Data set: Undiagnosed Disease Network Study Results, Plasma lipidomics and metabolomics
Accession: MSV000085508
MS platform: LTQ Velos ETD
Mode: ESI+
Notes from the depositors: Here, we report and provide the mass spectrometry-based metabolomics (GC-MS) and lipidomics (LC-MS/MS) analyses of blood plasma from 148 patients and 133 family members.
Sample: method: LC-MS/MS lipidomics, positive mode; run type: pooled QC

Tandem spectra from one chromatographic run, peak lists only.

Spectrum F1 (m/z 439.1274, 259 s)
strong (>30%): 194.973 313.075 383.006
medium (5-30%): 283.033

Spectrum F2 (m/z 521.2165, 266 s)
strong (>30%): 347.407 392.050 395.206 413.841 485.246 502.433 503.362 504.340
medium (5-30%): 123.075 151.004 165.137 280.140 299.870 329.325 361.125 371.233 422.875 425.442 433.473 439.414 441.013 449.308 457.241 461.264 467.351 477.366 491.702 512.839

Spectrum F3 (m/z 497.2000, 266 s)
strong (>30%): 195.042 370.186 371.188 440.131 441.133 497.196
medium (5-30%): 127.015 165.031 179.047 181.026 182.029 183.030 196.045 197.046 283.109 284.113 285.115 313.120 314.123 315.125 369.182 439.128
weak (<5%): 385.070

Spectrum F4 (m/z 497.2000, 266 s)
strong (>30%): 440.087 441.020
medium (5-30%): 370.125 371.118 439.168

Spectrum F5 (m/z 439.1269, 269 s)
strong (>30%): 195.047 313.150 383.076
medium (5-30%): 283.066

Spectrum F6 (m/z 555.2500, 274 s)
strong (>30%): 496.178 497.158
medium (5-30%): 457.186 492.780 495.152 537.346

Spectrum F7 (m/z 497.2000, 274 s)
strong (>30%): 195.042 371.188 440.132 441.133 497.197
medium (5-30%): 127.016 165.031 179.047 181.026 182.029 196.045 197.046 284.112 285.115 313.120 314.123 315.125 369.182 370.186 439.128
weak (<5%): 183.030 283.109 384.069 385.071

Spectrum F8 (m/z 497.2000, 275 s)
strong (>30%): 440.074 441.024
medium (5-30%): 370.103 371.097 439.085

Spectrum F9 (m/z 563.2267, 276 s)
strong (>30%): 439.128 495.190
medium (5-30%): 104.107 195.041 313.119 369.182 503.273 504.277

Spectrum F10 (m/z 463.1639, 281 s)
strong (>30%): 407.011
medium (5-30%): 274.958 350.943
weak (<5%): 252.994 445.236

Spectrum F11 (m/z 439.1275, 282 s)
strong (>30%): 194.981 383.048
medium (5-30%): 313.129 421.314
weak (<5%): 165.091 259.099

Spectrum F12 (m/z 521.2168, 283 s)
strong (>30%): 347.298 395.148 502.405 503.329
medium (5-30%): 264.197 265.224 279.131 282.270 303.182 335.213 357.130 371.084 407.066 423.131 428.732 433.328 436.498 458.497 461.080 485.385 490.751 504.305 512.569
weak (<5%): 247.195 344.247 437.269 475.350 477.253

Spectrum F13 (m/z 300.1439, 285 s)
strong (>30%): 283.211
medium (5-30%): 139.064 158.106 195.163 212.175 240.279 241.266 243.223 244.288 268.185 272.212
weak (<5%): 81.998 95.056 258.164 265.247

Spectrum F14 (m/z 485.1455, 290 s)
strong (>30%): 467.299 468.400
medium (5-30%): 302.250 419.253 425.184 427.046 440.401 476.841
weak (<5%): 291.248 385.009 393.019 441.316

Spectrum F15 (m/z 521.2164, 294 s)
strong (>30%): 279.192 347.266 502.493 503.439
medium (5-30%): 207.198 264.286 297.309 311.252 329.288 365.323 385.116 395.199 401.165 423.208 428.745 435.312 459.014 460.775 461.496 463.278 467.382 475.377 484.440 485.474 489.408 504.311 512.951
weak (<5%): 348.327

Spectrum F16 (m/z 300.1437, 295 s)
strong (>30%): 282.167 283.114
medium (5-30%): 90.098 112.131 121.115 140.108 168.084 174.164 184.204 186.174 195.118 196.092 198.204 200.110 222.169 240.175 240.962 244.205 255.974 258.267 259.206 265.201 284.023
weak (<5%): 169.949

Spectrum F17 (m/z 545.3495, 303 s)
strong (>30%): 488.023
medium (5-30%): 478.175 482.198 484.977 495.382 527.258
weak (<5%): 483.003 513.266

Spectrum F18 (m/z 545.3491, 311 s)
strong (>30%): 478.328 484.950 488.044 527.365
medium (5-30%): 177.098 246.100 311.225 354.966 385.112 400.929 419.077 444.149 445.238 447.222 453.826 459.965 463.366 482.318 487.126 489.115 494.510 498.245 501.053 503.353 509.095 513.336 526.560 534.114

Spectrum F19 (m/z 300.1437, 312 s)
strong (>30%): 282.201 283.245
medium (5-30%): 137.924 152.079 171.193 194.226 218.261 225.257 227.088 229.177 240.175 243.238 254.207 255.218 259.304 284.222
weak (<5%): 136.903 199.044

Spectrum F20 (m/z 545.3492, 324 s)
strong (>30%): 478.310
medium (5-30%): 419.285 444.951 460.133 472.738 479.231 485.201 527.495
weak (<5%): 364.953 463.030 465.144 509.428

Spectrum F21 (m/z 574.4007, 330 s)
strong (>30%): 104.107 184.073
medium (5-30%): 98.055 191.807 226.987 324.297 335.767 346.125 348.002 375.146 377.203 437.658 493.734

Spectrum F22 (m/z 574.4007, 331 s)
strong (>30%): 481.069 507.430 542.189 556.338 557.241
medium (5-30%): 357.293 371.376 409.196 455.256 481.967 487.282 489.067 490.185 500.105 502.969 508.169 511.430 514.212 515.037 516.058 517.160 518.161 520.298 533.145 539.317 546.484 555.425 565.337

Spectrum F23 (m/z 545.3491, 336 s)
strong (>30%): 444.496 445.367 446.231 455.201 458.393 459.199 472.464 526.637 527.380
medium (5-30%): 183.120 185.068 208.041 255.268 283.015 289.090 343.217 351.142 357.136 371.315 430.915 447.210 459.830 478.114 483.359 485.114 503.363 523.925 528.309

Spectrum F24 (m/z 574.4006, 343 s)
strong (>30%): 520.413 524.654 556.402
medium (5-30%): 229.776 337.221 366.793 378.745 381.247 395.956 400.488 411.153 433.665 466.951 481.318 487.145 488.173 489.243 507.403 512.257 514.052 518.130 541.500 542.320 548.279 555.409 557.287 559.413 565.154

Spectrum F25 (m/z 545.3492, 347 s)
strong (>30%): 445.938 485.210 527.266 536.391
medium (5-30%): 181.177 183.914 186.117 267.319 283.183 309.087 310.185 354.719 357.246 399.258 425.850 429.513 444.173 454.442 459.257 460.237 461.102 478.739 483.026 484.282 495.385 509.348 525.746 528.870

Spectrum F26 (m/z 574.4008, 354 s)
strong (>30%): 102.067 133.086
medium (5-30%): 113.945 115.902 177.112 195.063 375.168 377.196 383.207 386.906 455.182 567.559

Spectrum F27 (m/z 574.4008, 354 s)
strong (>30%): 452.336 520.269 524.652 556.314
medium (5-30%): 221.253 375.225 381.163 400.660 420.318 425.676 451.283 455.157 487.271 488.348 489.230 507.298 511.246 513.379 514.224 515.296 516.060 521.091 538.214 542.301 548.512 555.273 557.316 559.289

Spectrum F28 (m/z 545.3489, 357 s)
strong (>30%): 185.155 484.267 485.202 526.326 527.273
medium (5-30%): 184.108 186.190 236.877 263.190 266.110 318.385 319.037 341.231 355.307 361.362 371.163 401.380 444.734 483.403 485.887 489.073 501.457 513.054 524.267 528.293

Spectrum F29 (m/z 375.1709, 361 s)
strong (>30%): 263.047 319.109 375.172

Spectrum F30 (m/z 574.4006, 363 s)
strong (>30%): 481.114
medium (5-30%): 466.569 472.998 481.905 520.416 556.467
weak (<5%): 555.488

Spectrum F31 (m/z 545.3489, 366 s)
strong (>30%): 335.995 484.310 487.287 499.451 527.231 528.471
medium (5-30%): 146.970 185.207 215.083 221.191 263.220 283.307 329.064 341.300 372.020 385.126 394.055 433.281 460.108 466.465 483.216 485.242 487.942 504.114 509.416 510.517 512.778 513.400

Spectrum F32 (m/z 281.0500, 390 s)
strong (>30%): 207.134 263.207
medium (5-30%): 109.080 123.086 150.027 151.130 159.032 165.154 166.176 167.116 169.187 175.169 196.823 206.167 217.130 223.117 237.257 245.129 262.153 264.250 265.200 267.232 268.156
weak (<5%): 221.184

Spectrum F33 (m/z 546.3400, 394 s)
strong (>30%): 184.073 185.077
medium (5-30%): 186.077
weak (<5%): 104.107

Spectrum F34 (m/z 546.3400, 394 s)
strong (>30%): 184.006 185.019 527.311 528.294 529.302
medium (5-30%): 186.026

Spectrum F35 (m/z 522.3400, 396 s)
strong (>30%): 184.073 185.077
medium (5-30%): 186.077

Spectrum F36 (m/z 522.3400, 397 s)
strong (>30%): 184.001 184.994 504.260
medium (5-30%): 186.010 503.296
weak (<5%): 502.263

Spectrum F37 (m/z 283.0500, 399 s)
strong (>30%): 225.063 265.148 266.956
medium (5-30%): 116.090 123.050 133.117 139.987 151.073 176.965 181.072 185.042 222.196 237.024 247.059 268.055 269.024
weak (<5%): 215.158

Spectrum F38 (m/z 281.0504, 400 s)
strong (>30%): 207.111 266.962
medium (5-30%): 82.100 119.037 123.104 151.016 167.114 177.026 220.216 235.069 239.237 239.967 246.135 248.991 265.097 267.947

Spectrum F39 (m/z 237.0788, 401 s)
strong (>30%): 104.100 219.119
medium (5-30%): 105.122 109.120 123.089 135.115 136.999 139.107 159.068 163.062 171.124 177.071 179.073 191.217 201.222
weak (<5%): 125.020 168.967

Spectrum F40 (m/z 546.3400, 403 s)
strong (>30%): 104.107 184.073 185.077
medium (5-30%): 105.110 186.078 528.335 546.346

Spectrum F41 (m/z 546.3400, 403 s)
strong (>30%): 184.055 527.359 528.333
medium (5-30%): 185.038 529.327
weak (<5%): 186.026 485.288

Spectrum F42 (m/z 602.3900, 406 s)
strong (>30%): 502.851 531.923 544.273
medium (5-30%): 494.233
weak (<5%): 542.227 585.481

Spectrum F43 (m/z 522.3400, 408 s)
strong (>30%): 104.107 184.073 185.077
medium (5-30%): 105.110 186.078 504.335 522.346

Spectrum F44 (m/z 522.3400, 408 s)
strong (>30%): 504.299
medium (5-30%): 184.012 185.017 503.332
weak (<5%): 186.001 502.310

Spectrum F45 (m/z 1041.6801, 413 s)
strong (>30%): 104.107 184.073 521.343 522.346
medium (5-30%): 105.110 185.077 186.078 502.329 503.333 520.340
weak (<5%): 504.334

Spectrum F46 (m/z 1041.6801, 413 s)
strong (>30%): 520.259 521.253 522.225
medium (5-30%): 502.256 503.247 504.229 535.277 623.352 624.339 625.312
weak (<5%): 534.253

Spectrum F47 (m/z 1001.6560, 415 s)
strong (>30%): 104.107 184.073 482.324 520.339
medium (5-30%): 464.313 502.329

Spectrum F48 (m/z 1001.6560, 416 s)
strong (>30%): 482.291 520.290
medium (5-30%): 464.277 502.307 534.444 585.378 623.391
weak (<5%): 496.301

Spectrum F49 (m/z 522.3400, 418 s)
strong (>30%): 104.107 184.073 185.077 522.345
medium (5-30%): 105.110 186.078 461.204 504.335

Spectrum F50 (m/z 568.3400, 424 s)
strong (>30%): 146.982 455.217 509.263 568.340
medium (5-30%): 184.073 363.289 385.271 456.220
weak (<5%): 104.107 375.250

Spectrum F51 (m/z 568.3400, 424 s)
strong (>30%): 509.237
medium (5-30%): 455.196
weak (<5%): 456.201
